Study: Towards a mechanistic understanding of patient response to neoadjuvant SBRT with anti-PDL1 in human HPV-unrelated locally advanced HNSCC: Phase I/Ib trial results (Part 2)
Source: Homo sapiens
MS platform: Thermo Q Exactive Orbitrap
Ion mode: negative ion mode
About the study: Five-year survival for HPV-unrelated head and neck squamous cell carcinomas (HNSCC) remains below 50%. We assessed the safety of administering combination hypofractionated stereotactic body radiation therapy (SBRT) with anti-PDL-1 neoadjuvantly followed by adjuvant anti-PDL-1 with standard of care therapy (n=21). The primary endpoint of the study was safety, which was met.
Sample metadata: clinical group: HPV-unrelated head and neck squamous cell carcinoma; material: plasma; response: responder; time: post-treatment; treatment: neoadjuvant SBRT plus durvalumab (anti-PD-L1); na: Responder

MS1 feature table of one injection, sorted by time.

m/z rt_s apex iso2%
383.153 106 1.4e5 -
148.039 106 9.1e4 -
195.138 106 5.1e4 -
119.049 106 4.3e4 -
128.070 106 3.4e4 -
343.995 106 3.4e4 -
553.225 106 3.3e4 -
739.351 106 3.2e4 -
124.039 106 3.2e4 -
139.050 106 2.8e4 -
255.233 106 1.1e5 -
283.024 106 2.0e5 -
291.080 106 1.4e5 -
82.039 106 1.2e5 -
413.200 106 9.3e4 -
315.085 106 8.6e4 -
239.128 106 5.4e4 -
127.075 106 4.9e4 -
222.114 106 4.7e4 -
417.213 106 4.1e4 -
103.002 106 4.0e4 -
448.197 106 4.0e4 -
567.317 106 3.2e4 -
111.055 106 3.0e4 -
547.207 107 1.4e5 -
294.619 107 1.3e5 -
193.090 107 1.0e5 -
476.192 107 9.5e4 -
321.147 107 9.1e4 -
100.039 107 8.7e4 -
367.098 107 7.7e4 -
549.186 107 7.6e4 -
179.070 107 7.4e4 -
353.032 107 7.3e4 -
100.932 107 7.1e4 -
160.105 107 6.6e4 -
345.104 107 6.3e4 -
331.049 107 5.6e4 -
71.012 107 4.7e4 -
211.920 107 4.4e4 -
